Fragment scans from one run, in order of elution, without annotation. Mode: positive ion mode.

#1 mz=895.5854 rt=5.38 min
[184.073, 19.8] / [701.558, 100.0] / [895.585, 19.5]

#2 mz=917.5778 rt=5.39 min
[540.477, 5.6] / [664.466, 14.4] / [723.538, 100.0] / [917.566, 14.0]

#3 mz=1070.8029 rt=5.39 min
[680.396, 2.0] / [691.010, 1.1] / [701.546, 2.0] / [720.532, 10.5] / [723.526, 1.7] / [724.538, 1.9] / [863.506, 2.8] / [1010.566, 1.6] / [1067.365, 2.3] / [1070.806, 100.0]

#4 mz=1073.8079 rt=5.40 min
[540.472, 9.7] / [664.469, 17.1] / [723.538, 100.0] / [724.542, 7.3] / [1073.814, 41.2]

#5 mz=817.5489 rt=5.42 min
[217.158, 13.1] / [219.175, 75.6] / [260.165, 6.6] / [346.177, 16.6] / [564.342, 60.5] / [632.333, 18.8] / [688.396, 25.5] / [744.459, 15.4] / [782.508, 24.1] / [817.542, 100.0]

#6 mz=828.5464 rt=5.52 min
[184.073, 13.0] / [376.126, 1.8] / [500.311, 1.5] / [644.470, 2.0] / [645.477, 4.0] / [711.553, 2.0] / [769.476, 4.4] / [810.575, 3.0] / [810.608, 7.2] / [828.546, 100.0]

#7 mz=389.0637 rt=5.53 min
[116.968, 29.4] / [134.979, 4.5] / [195.037, 100.0] / [371.055, 23.4] / [389.064, 6.5]

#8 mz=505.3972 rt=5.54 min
[59.062, 100.0] / [447.385, 23.8]

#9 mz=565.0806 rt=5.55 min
[195.034, 25.5] / [268.945, 4.2] / [310.991, 6.2] / [329.009, 16.2] / [371.054, 100.0] / [565.081, 7.9]

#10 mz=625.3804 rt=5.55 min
[116.970, 5.5] / [195.036, 100.0] / [237.084, 26.1] / [339.285, 9.0] / [341.286, 4.5] / [373.054, 4.7] / [431.120, 8.9] / [431.341, 8.9] / [625.376, 57.0]

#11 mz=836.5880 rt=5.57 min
[184.073, 12.0] / [778.534, 100.0] / [836.600, 21.6]

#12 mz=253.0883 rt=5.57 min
[59.063, 39.7] / [116.968, 74.6] / [134.978, 6.4] / [195.037, 100.0] / [253.091, 10.8]

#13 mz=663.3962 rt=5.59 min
[217.018, 100.0] / [469.332, 6.7] / [469.366, 39.0] / [551.331, 4.4] / [607.390, 6.7] / [663.391, 57.6]

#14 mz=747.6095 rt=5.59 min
[184.073, 54.3] / [689.555, 100.0]

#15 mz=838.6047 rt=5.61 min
[184.074, 10.6] / [780.552, 100.0] / [838.599, 19.9]

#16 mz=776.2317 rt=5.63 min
[184.073, 16.5] / [281.053, 18.7] / [355.070, 41.0] / [371.102, 40.9] / [429.087, 21.0] / [503.108, 16.0] / [593.456, 53.9] / [717.445, 55.3] / [730.528, 14.6] / [776.232, 100.0]

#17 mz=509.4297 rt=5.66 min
[59.063, 46.4] / [151.074, 7.8] / [165.096, 6.5] / [195.036, 12.5] / [293.213, 4.1] / [391.325, 6.7] / [409.333, 21.2] / [449.013, 6.9] / [451.378, 30.5] / [509.432, 100.0]

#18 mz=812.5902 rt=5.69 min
[184.074, 14.8] / [627.532, 7.0] / [754.538, 100.0] / [812.589, 54.6]

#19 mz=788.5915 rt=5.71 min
[184.073, 16.4] / [730.536, 100.0] / [788.586, 24.3]

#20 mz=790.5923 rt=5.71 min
[184.073, 16.9] / [185.076, 4.2] / [731.535, 14.9] / [732.542, 100.0] / [790.590, 22.6]

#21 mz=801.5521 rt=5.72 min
[203.143, 8.2] / [219.175, 100.0] / [220.145, 7.4] / [728.462, 8.3] / [784.522, 36.2] / [801.546, 54.5]

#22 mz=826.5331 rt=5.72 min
[184.072, 2.8] / [219.175, 1.1] / [621.485, 1.1] / [643.466, 12.3] / [767.463, 13.5] / [768.505, 0.7] / [768.559, 3.4] / [808.570, 1.2] / [808.598, 1.0] / [826.529, 100.0]

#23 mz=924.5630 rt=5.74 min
[184.074, 10.4] / [730.534, 100.0] / [924.561, 26.5]

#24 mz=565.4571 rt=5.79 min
[59.063, 23.2] / [177.092, 5.2] / [195.036, 28.8] / [310.992, 5.4] / [329.005, 11.5] / [371.053, 100.0] / [429.374, 20.6] / [489.393, 62.7] / [505.438, 8.5] / [565.456, 53.2]

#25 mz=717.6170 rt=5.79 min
[184.073, 100.0] / [699.579, 21.1]

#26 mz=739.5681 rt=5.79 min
[146.987, 1.3] / [184.077, 2.1] / [556.500, 21.8] / [598.465, 1.9] / [598.503, 2.8] / [680.459, 2.2] / [680.498, 10.0] / [693.430, 0.9] / [704.590, 0.9] / [739.565, 100.0]

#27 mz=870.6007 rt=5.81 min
[184.071, 11.5] / [577.530, 3.4] / [725.559, 1.1] / [726.569, 1.5] / [778.524, 1.1] / [812.509, 1.7] / [812.599, 2.5] / [812.620, 1.5] / [867.755, 1.5] / [870.595, 100.0]

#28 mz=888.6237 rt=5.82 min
[184.073, 10.1] / [830.564, 100.0] / [888.614, 22.1]

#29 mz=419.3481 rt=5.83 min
[71.088, 4.3] / [85.102, 2.8] / [125.059, 6.6] / [127.145, 5.2] / [149.023, 18.6] / [153.059, 4.4] / [314.982, 10.9] / [373.339, 3.0] / [391.352, 9.1] / [419.350, 100.0]

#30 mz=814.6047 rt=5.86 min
[184.074, 14.4] / [756.553, 100.0] / [814.605, 17.6]

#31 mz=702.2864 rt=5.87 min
[184.075, 100.0] / [185.077, 9.6] / [355.074, 6.5] / [371.088, 9.3] / [429.088, 7.9]

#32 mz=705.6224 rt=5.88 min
[125.001, 4.5] / [184.075, 100.0] / [185.077, 49.3] / [186.079, 23.5] / [687.567, 7.9] / [703.320, 4.8]

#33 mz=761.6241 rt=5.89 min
[184.074, 32.0] / [703.573, 100.0] / [761.624, 13.5]

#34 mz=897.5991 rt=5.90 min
[184.074, 19.9] / [703.574, 100.0] / [897.603, 17.4]

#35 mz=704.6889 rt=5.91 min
[125.000, 9.5] / [184.074, 100.0] / [184.964, 8.7] / [185.076, 42.3] / [686.567, 16.6] / [702.325, 8.2]

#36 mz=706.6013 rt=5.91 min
[184.073, 100.0] / [185.076, 43.4] / [186.078, 33.2] / [187.080, 5.5] / [688.571, 4.9]

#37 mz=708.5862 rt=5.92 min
[124.998, 5.9] / [184.074, 100.0] / [185.078, 44.6] / [186.079, 82.3] / [187.077, 10.4] / [187.087, 14.2] / [188.082, 21.7] / [649.508, 30.3] / [690.564, 46.8]

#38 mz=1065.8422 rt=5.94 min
[184.073, 17.4] / [542.498, 5.0] / [666.492, 10.4] / [703.573, 100.0] / [725.552, 71.8] / [726.547, 7.4] / [1065.846, 37.2]

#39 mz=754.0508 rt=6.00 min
[184.073, 100.0] / [666.470, 22.5] / [703.579, 54.5] / [706.549, 51.0] / [707.536, 48.9] / [708.547, 17.5] / [725.548, 56.7] / [725.574, 25.1] / [745.482, 14.6] / [754.059, 21.0]

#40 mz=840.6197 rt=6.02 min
[184.074, 12.6] / [782.566, 100.0] / [840.620, 14.7]

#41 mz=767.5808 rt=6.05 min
[146.982, 8.1] / [184.073, 20.3] / [562.489, 13.1] / [583.467, 8.5] / [584.470, 62.0] / [708.465, 100.0] / [709.544, 9.1] / [729.592, 7.7] / [730.594, 6.8] / [751.569, 10.9]

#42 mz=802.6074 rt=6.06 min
[184.073, 20.2] / [219.174, 11.3] / [220.179, 5.2] / [619.468, 14.3] / [743.461, 14.2] / [744.552, 100.0]

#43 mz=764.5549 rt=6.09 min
[184.074, 20.3] / [337.276, 3.2] / [579.533, 2.4] / [623.503, 53.2] / [706.541, 32.8] / [764.554, 100.0]

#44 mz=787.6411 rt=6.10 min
[184.074, 35.7] / [727.576, 15.7] / [729.593, 100.0]

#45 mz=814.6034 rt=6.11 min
[184.074, 22.9] / [629.541, 15.4] / [756.552, 100.0]

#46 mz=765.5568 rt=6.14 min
[184.073, 21.1] / [185.075, 2.6] / [624.505, 10.3] / [706.556, 0.9] / [707.579, 8.1] / [763.112, 1.7] / [765.561, 100.0]

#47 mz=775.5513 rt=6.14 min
[184.073, 7.7] / [478.339, 3.3] / [479.313, 3.5] / [522.524, 3.7] / [523.524, 3.7] / [550.324, 3.3] / [624.495, 3.5] / [717.588, 24.1] / [770.575, 3.2] / [775.554, 100.0]

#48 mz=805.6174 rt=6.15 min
[184.073, 100.0] / [600.504, 14.5] / [621.479, 14.3] / [622.489, 57.9] / [745.475, 12.7] / [745.507, 4.8] / [746.481, 71.8] / [747.540, 5.4] / [769.476, 11.1] / [782.565, 41.1]

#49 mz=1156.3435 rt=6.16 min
[751.590, 10.2] / [754.541, 14.3] / [806.567, 64.5] / [806.618, 12.0] / [807.566, 23.3] / [808.544, 16.9] / [828.533, 25.7] / [828.582, 15.0] / [829.566, 25.7] / [1156.331, 100.0]

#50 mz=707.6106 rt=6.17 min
[184.074, 100.0] / [185.077, 31.4] / [186.078, 11.8]

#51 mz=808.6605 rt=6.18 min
[125.000, 7.0] / [184.074, 100.0] / [185.077, 42.3] / [186.078, 19.1] / [805.985, 15.3]

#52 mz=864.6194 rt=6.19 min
[184.074, 11.9] / [806.565, 100.0] / [864.618, 12.1]

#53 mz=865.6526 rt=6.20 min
[184.074, 11.2] / [806.570, 9.5] / [807.570, 100.0]

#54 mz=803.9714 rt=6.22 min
[184.074, 64.6] / [185.076, 6.7] / [621.484, 17.7] / [745.477, 18.9] / [782.565, 96.3] / [783.569, 100.0] / [784.572, 29.4]

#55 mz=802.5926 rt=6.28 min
[125.001, 1.6] / [184.073, 26.9] / [219.173, 3.4] / [220.181, 2.3] / [478.333, 2.1] / [496.330, 2.9] / [758.566, 5.5] / [782.563, 18.7] / [782.610, 1.8] / [802.583, 100.0]

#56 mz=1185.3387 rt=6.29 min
[184.074, 27.2] / [758.565, 75.2] / [780.538, 54.7] / [782.568, 100.0] / [804.552, 75.6] / [805.556, 89.2] / [808.588, 31.1] / [854.555, 35.9] / [854.591, 33.3] / [1185.326, 58.0]

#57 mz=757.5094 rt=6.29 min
[184.074, 100.0] / [185.077, 7.1]

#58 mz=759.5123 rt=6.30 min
[86.098, 4.7] / [125.000, 10.8] / [184.073, 100.0] / [184.851, 4.9] / [184.963, 7.3] / [185.075, 33.4] / [496.338, 5.0] / [497.341, 6.1] / [757.141, 20.4]

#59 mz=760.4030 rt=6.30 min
[125.000, 7.9] / [184.073, 100.0] / [185.076, 50.5] / [186.078, 29.0] / [758.138, 12.9]

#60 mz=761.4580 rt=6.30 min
[125.000, 4.3] / [184.074, 100.0] / [185.077, 53.6] / [186.078, 38.9] / [187.081, 5.7] / [759.130, 7.8]

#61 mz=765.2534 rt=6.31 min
[579.534, 11.9] / [580.535, 51.5] / [623.498, 13.0] / [624.505, 100.0]

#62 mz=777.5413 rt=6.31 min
[184.074, 2.5] / [478.332, 14.2] / [502.326, 18.3] / [575.502, 6.3] / [649.427, 5.3] / [737.447, 2.9] / [758.549, 3.1] / [758.587, 2.7] / [775.051, 2.2] / [777.542, 100.0]

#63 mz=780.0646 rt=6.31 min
[184.074, 59.3] / [185.076, 7.6] / [575.504, 6.4] / [597.481, 20.5] / [721.478, 25.3] / [758.569, 74.6] / [759.571, 100.0] / [760.573, 52.1]

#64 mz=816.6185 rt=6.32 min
[184.074, 16.0] / [758.568, 100.0] / [816.620, 14.9]

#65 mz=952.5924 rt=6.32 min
[184.074, 10.4] / [758.567, 100.0] / [952.595, 22.7]

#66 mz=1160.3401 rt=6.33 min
[184.075, 9.9] / [721.467, 13.2] / [758.571, 72.0] / [759.570, 8.3] / [780.550, 100.0] / [781.546, 17.0] / [781.588, 8.6] / [782.572, 41.7] / [804.554, 48.9] / [1160.333, 33.3]

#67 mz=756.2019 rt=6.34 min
[184.073, 100.0] / [185.077, 6.9]

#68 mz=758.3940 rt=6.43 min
[86.098, 4.4] / [125.001, 9.2] / [184.073, 100.0] / [184.850, 4.6] / [184.963, 7.3] / [185.069, 4.1] / [496.338, 7.2] / [756.138, 17.8]

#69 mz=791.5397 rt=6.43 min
[184.074, 100.0] / [185.075, 14.9] / [605.547, 5.4] / [606.550, 53.0] / [650.520, 19.4] / [758.562, 6.7] / [789.034, 4.7]

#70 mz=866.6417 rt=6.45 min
[184.074, 11.5] / [808.582, 100.0] / [866.637, 17.1]

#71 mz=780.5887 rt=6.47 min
[184.074, 64.3] / [597.485, 20.5] / [721.477, 22.6] / [758.568, 100.0] / [759.571, 94.4] / [760.578, 4.3]

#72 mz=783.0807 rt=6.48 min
[184.074, 100.0] / [185.076, 5.7] / [758.568, 5.9] / [780.548, 7.4] / [781.557, 6.6]

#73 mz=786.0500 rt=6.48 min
[125.000, 7.8] / [184.074, 100.0] / [185.076, 32.0] / [783.067, 5.7]

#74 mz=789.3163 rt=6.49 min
[184.074, 100.0] / [185.077, 46.9] / [186.077, 41.1] / [187.081, 17.0] / [604.544, 11.4] / [731.586, 7.5] / [746.484, 7.7] / [758.546, 6.4] / [785.568, 13.1] / [787.595, 13.5]

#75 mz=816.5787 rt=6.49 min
[184.074, 27.1] / [631.564, 3.8] / [758.570, 84.2] / [816.588, 100.0]

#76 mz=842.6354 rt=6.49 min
[184.074, 13.6] / [784.583, 100.0] / [842.635, 13.9]

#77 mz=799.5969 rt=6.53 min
[184.073, 24.1] / [185.076, 3.8] / [186.078, 2.3] / [772.584, 6.4] / [773.582, 5.4] / [784.581, 20.1] / [785.582, 13.9] / [796.584, 18.5] / [797.585, 13.9] / [799.590, 100.0]

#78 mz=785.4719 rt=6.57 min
[125.000, 8.8] / [184.073, 100.0] / [184.963, 6.5] / [185.076, 34.7] / [783.069, 18.1]

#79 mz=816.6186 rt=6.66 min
[184.074, 38.8] / [631.563, 4.3] / [756.547, 5.1] / [758.568, 100.0]

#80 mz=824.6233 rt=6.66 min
[184.074, 23.8] / [766.573, 100.0]

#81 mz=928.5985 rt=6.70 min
[184.073, 11.0] / [734.567, 100.0] / [760.582, 5.8] / [928.598, 24.0]

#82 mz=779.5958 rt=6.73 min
[184.073, 28.1] / [478.329, 71.2] / [504.345, 100.0] / [577.514, 38.1] / [596.536, 62.9] / [651.435, 30.2] / [720.527, 82.6] / [739.453, 22.7] / [760.578, 78.5] / [761.583, 11.3]

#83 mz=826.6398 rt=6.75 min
[184.074, 15.4] / [768.583, 100.0] / [826.634, 24.9]

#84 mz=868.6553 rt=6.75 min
[184.073, 11.3] / [810.598, 100.0] / [868.649, 20.4]

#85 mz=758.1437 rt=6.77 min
[184.075, 100.0] / [185.077, 5.8]

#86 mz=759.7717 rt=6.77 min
[184.074, 100.0] / [185.077, 15.2]

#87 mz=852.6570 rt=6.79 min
[184.074, 12.0] / [794.602, 100.0] / [852.651, 12.5]

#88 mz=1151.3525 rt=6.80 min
[184.073, 6.9] / [760.583, 79.1] / [761.571, 5.6] / [761.603, 4.5] / [782.564, 100.0] / [783.566, 10.9] / [1151.358, 33.4]

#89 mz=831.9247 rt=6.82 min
[184.073, 71.5] / [185.076, 8.5] / [649.508, 8.9] / [773.491, 10.1] / [773.597, 70.9] / [786.591, 8.2] / [810.595, 89.6] / [811.604, 100.0] / [812.597, 15.2] / [812.628, 7.0]

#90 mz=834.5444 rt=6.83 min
[125.000, 7.9] / [184.074, 100.0] / [184.963, 5.9] / [524.368, 5.8] / [831.922, 22.1]

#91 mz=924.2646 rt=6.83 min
[184.074, 8.2] / [341.017, 7.0] / [355.070, 30.9] / [371.102, 27.0] / [429.088, 19.0] / [445.120, 15.8] / [834.583, 10.8] / [834.613, 14.2] / [889.238, 10.7] / [924.265, 100.0]

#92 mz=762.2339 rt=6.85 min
[184.074, 100.0] / [185.077, 28.2] / [186.078, 9.5]

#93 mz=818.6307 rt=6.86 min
[184.074, 39.1] / [760.587, 100.0] / [786.600, 5.3] / [810.594, 40.6]

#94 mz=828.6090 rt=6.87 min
[184.074, 19.9] / [770.599, 36.8] / [828.610, 100.0]

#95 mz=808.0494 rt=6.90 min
[184.073, 45.0] / [185.077, 5.3] / [625.516, 12.0] / [749.506, 13.0] / [786.599, 69.2] / [787.603, 100.0] / [788.604, 49.8]

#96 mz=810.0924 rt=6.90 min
[125.000, 6.0] / [184.074, 100.0] / [807.992, 10.8]

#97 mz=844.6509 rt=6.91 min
[184.073, 13.3] / [786.599, 100.0] / [844.648, 18.5]

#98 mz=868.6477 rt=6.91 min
[184.073, 11.7] / [810.600, 100.0] / [868.643, 19.6]

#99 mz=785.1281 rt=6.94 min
[184.074, 100.0] / [185.076, 10.8] / [761.597, 4.5]

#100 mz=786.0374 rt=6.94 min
[125.001, 8.4] / [184.074, 100.0] / [184.964, 5.2] / [524.368, 6.8] / [784.082, 17.3]

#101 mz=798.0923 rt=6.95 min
[184.073, 56.1] / [185.077, 6.4] / [625.518, 11.8] / [626.519, 8.7] / [749.507, 16.9] / [750.512, 12.8] / [786.597, 100.0] / [787.598, 91.0] / [788.606, 5.6] / [798.092, 14.4]

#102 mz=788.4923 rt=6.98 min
[125.000, 5.8] / [184.074, 100.0] / [185.077, 51.1] / [186.078, 24.1] / [786.080, 14.3]

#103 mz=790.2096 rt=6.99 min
[184.074, 100.0] / [185.077, 41.9] / [186.078, 31.7] / [187.081, 5.8] / [605.548, 6.9] / [649.512, 4.3] / [775.608, 4.5] / [786.600, 6.2] / [787.602, 8.2] / [788.601, 6.7]

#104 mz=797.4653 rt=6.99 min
[184.074, 100.0] / [185.077, 13.1] / [625.516, 6.8] / [749.508, 9.2] / [786.599, 64.6] / [787.601, 7.0] / [788.603, 7.7] / [789.608, 6.1]

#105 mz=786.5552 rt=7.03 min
[125.000, 9.6] / [184.073, 100.0] / [184.851, 4.8] / [184.963, 7.3] / [185.069, 4.7] / [185.169, 4.1] / [524.369, 8.3] / [784.080, 23.3]

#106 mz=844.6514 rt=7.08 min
[184.074, 12.2] / [786.599, 100.0] / [844.646, 21.0]

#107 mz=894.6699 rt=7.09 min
[184.074, 8.4] / [836.614, 100.0] / [894.672, 13.0]

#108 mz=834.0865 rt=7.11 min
[146.982, 5.5] / [184.073, 16.4] / [629.548, 14.1] / [651.531, 76.5] / [775.520, 100.0] / [812.607, 15.1] / [813.617, 6.7] / [831.924, 4.4] / [834.087, 5.0]

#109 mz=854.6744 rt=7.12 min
[184.073, 12.2] / [796.619, 100.0] / [854.667, 22.2]

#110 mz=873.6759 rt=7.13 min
[184.073, 10.9] / [814.623, 17.5] / [815.622, 100.0]

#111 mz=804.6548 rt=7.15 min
[184.073, 14.5] / [746.603, 100.0] / [804.650, 21.0]

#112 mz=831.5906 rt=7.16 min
[184.073, 5.9] / [506.357, 7.7] / [528.345, 9.1] / [629.546, 2.7] / [689.456, 4.5] / [772.560, 2.7] / [773.620, 16.8] / [812.605, 3.7] / [828.917, 1.8] / [831.584, 100.0]

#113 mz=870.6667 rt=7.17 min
[184.074, 10.2] / [812.612, 100.0] / [870.665, 13.7]

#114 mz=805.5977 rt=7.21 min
[184.074, 12.8] / [746.605, 6.4] / [747.608, 100.0]

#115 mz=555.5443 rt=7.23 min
[264.268, 13.3] / [265.272, 30.4] / [266.275, 22.5] / [267.272, 4.2] / [283.284, 4.5] / [519.518, 9.9] / [535.529, 6.8] / [537.532, 100.0] / [555.544, 13.1]

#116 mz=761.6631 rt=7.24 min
[184.074, 100.0] / [185.077, 29.7] / [186.078, 11.4] / [743.637, 5.7]

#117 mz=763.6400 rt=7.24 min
[125.001, 4.4] / [184.074, 100.0] / [185.077, 31.6] / [761.159, 9.3]

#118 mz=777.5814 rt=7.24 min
[184.074, 7.5] / [307.298, 4.8] / [385.273, 80.9] / [386.277, 100.0] / [392.291, 43.3] / [393.296, 32.0] / [508.287, 6.6] / [509.291, 4.8] / [636.543, 47.2]

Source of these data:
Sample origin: Homo sapiens
Method: QTOF positive mode
Time: about 3 weeks, before tenth ECT
Treatment: electroconvulsive therapy
Clinical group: treatment-resistant depression
Material: blood plasma
Data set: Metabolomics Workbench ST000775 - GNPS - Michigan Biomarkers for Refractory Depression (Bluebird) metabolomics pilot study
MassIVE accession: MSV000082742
